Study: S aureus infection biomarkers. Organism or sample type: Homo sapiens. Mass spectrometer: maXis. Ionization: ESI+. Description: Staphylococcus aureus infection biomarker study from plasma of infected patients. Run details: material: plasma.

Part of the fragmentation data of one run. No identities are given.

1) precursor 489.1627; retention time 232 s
<mzs>147.064 155.084 295.079 322.985 417.202 447.186 448.687 453.190 455.193 456.180 489.163</mzs>
<intensities>30 44 35 37 32 32 29 69 55 36 1000</intensities>

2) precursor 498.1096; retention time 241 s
<mzs>107.049 141.016 145.065 158.976 160.971 196.993 291.033 292.036 293.030</mzs>
<intensities>81 62 97 400 120 106 1000 152 559</intensities>

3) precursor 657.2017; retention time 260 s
<mzs>126.026 215.102 305.083 337.105 389.016 472.166 495.080 619.202 619.229 620.238 621.222 655.096 655.206 657.198</mzs>
<intensities>55 91 63 54 57 56 57 84 114 60 110 67 1000 950</intensities>

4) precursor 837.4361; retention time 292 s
<mzs>110.071 120.078 187.144 207.110 215.137 217.131 233.165 245.131 272.172 277.115 328.222 343.208 344.207 376.183</mzs>
<intensities>86 91 291 79 261 88 72 99 147 111 156 1000 164 87</intensities>

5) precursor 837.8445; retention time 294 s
<mzs>101.072 120.079 129.101 159.091 187.142 215.139 217.136 245.129 254.160 272.174 328.221 343.208 344.213 376.184</mzs>
<intensities>94 186 104 86 238 243 97 76 79 119 127 1000 174 89</intensities>

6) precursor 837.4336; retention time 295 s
<mzs>120.079 159.092 187.143 207.114 208.112 215.138 217.136 240.094 245.129 254.156 272.169 328.221 343.206 344.216</mzs>
<intensities>243 91 279 202 91 333 131 95 162 85 177 221 1000 111</intensities>

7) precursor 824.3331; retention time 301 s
<mzs>120.077 129.099 130.059 159.092 162.095 165.050 182.079 207.112 208.110 235.104 244.090 355.194 355.220 536.244</mzs>
<intensities>521 193 110 170 78 122 83 1000 122 378 94 99 81 79</intensities>

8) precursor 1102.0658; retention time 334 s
<mzs>120.078 130.047 136.074 147.075 230.110 231.097 248.124 270.149 380.190 398.204 416.214 417.209 440.214 511.257</mzs>
<intensities>346 170 396 265 126 135 438 175 126 201 1000 160 176 143</intensities>

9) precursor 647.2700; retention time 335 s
<mzs>190.083 205.097 255.111 273.123 285.120 286.129 299.138 300.141 301.116 327.132 413.173 441.168 443.182 647.271</mzs>
<intensities>68 50 71 42 54 50 1000 197 95 81 44 123 76 162</intensities>

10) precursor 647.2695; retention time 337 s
<mzs>190.085 205.096 255.110 286.130 299.138 300.141 301.115 313.157 327.132 411.155 413.161 441.167 443.181 647.268</mzs>
<intensities>66 70 101 64 1000 198 58 100 118 44 78 57 125 168</intensities>

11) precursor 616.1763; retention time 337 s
<mzs>135.115 229.206 255.112 255.205 555.167 557.071 557.164 558.015 558.168 559.151 614.186 616.177</mzs>
<intensities>52 48 66 47 65 56 636 53 300 54 83 1000</intensities>

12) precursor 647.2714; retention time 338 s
<mzs>163.085 255.112 271.109 299.141 300.142 313.154 314.153 315.129 315.166 333.140 341.142 441.162 443.174 647.271</mzs>
<intensities>100 154 100 285 150 1000 118 93 113 85 144 192 172 357</intensities>

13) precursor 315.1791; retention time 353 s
<mzs>95.052 97.029 97.067 105.069 111.042 125.022 126.026 139.034 141.048 143.032 143.087 167.029 169.047</mzs>
<intensities>61 80 79 43 97 1000 184 83 62 43 57 180 63</intensities>

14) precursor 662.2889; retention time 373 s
<mzs>184.070 190.086 229.097 255.109 300.148 313.152 314.156 315.135 340.147 341.144 427.185 455.184 457.195 662.291</mzs>
<intensities>350 84 74 152 77 1000 232 107 79 168 142 123 105 70</intensities>

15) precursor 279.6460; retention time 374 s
<mzs>86.092 104.106 112.992 124.998 136.927 162.945 172.951 180.955 181.025 184.072 190.962 198.966 216.978 240.097</mzs>
<intensities>96 157 108 614 188 243 186 107 132 1000 375 189 333 211</intensities>

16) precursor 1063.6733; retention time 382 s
<mzs>104.106 184.072 483.247 502.328 520.339 521.342 522.349 526.330 542.321 543.326 544.338 545.345 546.343 1063.675</mzs>
<intensities>370 517 209 47 1000 266 60 51 412 148 929 288 59 107</intensities>

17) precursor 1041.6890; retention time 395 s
<mzs>104.105 184.072 459.248 478.328 496.339 497.342 498.345 518.319 519.327 528.345 544.336 546.355 547.355 1041.691</mzs>
<intensities>323 619 64 62 1000 298 49 126 43 41 42 931 271 98</intensities>

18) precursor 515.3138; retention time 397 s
<mzs>104.105 146.979 180.959 184.070 216.979 312.284 313.271 415.204 459.246 460.238 478.326</mzs>
<intensities>463 296 45 89 68 92 342 44 1000 96 50</intensities>

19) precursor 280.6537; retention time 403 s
<mzs>104.105 112.988 124.998 131.000 136.928 154.942 162.945 172.951 180.955 184.071 190.960 198.967 216.976 228.979</mzs>
<intensities>311 163 187 158 162 210 190 172 110 1000 293 222 509 168</intensities>

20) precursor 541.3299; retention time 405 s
<mzs>104.105 146.981 184.070 216.976 240.099 339.288 475.213 485.262 486.267 504.342</mzs>
<intensities>476 191 272 57 45 223 71 1000 80 125</intensities>

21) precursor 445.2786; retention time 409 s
<mzs>121.063 123.078 141.053 149.057 151.074 167.068 169.048 169.085 195.064 196.067 197.080 213.075 223.059 241.069</mzs>
<intensities>99 101 131 212 335 433 336 165 1000 77 133 70 527 198</intensities>

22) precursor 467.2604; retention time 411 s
<mzs>155.016 184.075 198.086 216.982 264.063 292.299 311.309 393.188 411.199 421.257 465.243 467.260</mzs>
<intensities>21 65 21 20 20 99 21 38 74 33 138 1000</intensities>

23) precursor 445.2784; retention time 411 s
<mzs>121.063 123.080 141.052 149.058 151.075 167.068 169.049 169.085 179.031 193.047 195.064 197.080 221.044 223.058</mzs>
<intensities>164 139 130 359 353 393 234 101 132 254 1000 132 313 469</intensities>

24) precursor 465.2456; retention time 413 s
<mzs>106.069 151.077 184.072 197.082 292.292 297.136 310.317 391.174 409.188 465.244</mzs>
<intensities>66 36 109 55 65 43 85 80 128 1000</intensities>

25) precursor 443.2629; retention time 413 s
<mzs>141.051 149.057 151.039 151.073 179.033 180.032 184.069 193.045 195.063 211.056 221.043 222.046 223.057 239.053</mzs>
<intensities>78 138 281 79 768 68 49 105 121 106 1000 135 100 65</intensities>

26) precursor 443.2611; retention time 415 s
<mzs>124.996 147.043 149.063 151.037 151.073 162.942 167.065 179.033 193.046 195.061 211.063 221.042 239.054 339.220</mzs>
<intensities>65 82 85 186 119 55 71 709 148 74 115 1000 58 117</intensities>

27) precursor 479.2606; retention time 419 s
<mzs>181.044 184.072 216.979 341.301 346.987 405.190 423.201 477.277 479.261</mzs>
<intensities>45 116 46 64 35 58 60 56 1000</intensities>

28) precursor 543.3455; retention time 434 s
<mzs>104.105 146.980 184.072 216.977 240.101 341.303 487.277 488.278 506.360</mzs>
<intensities>486 218 161 88 49 269 1000 57 132</intensities>

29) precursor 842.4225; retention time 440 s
<mzs>133.084 146.982 177.108 184.072 185.076 186.076 191.074 281.053 282.060 299.060 300.063 301.053 323.086 782.567</mzs>
<intensities>139 89 92 892 69 78 94 124 74 1000 337 63 74 74</intensities>

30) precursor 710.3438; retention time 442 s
<mzs>86.096 133.084 147.046 148.041 177.103 184.075 281.048 299.058 300.063 301.058 478.329 632.359 707.495 708.493</mzs>
<intensities>56 120 135 50 49 180 170 1000 335 187 54 63 111 98</intensities>
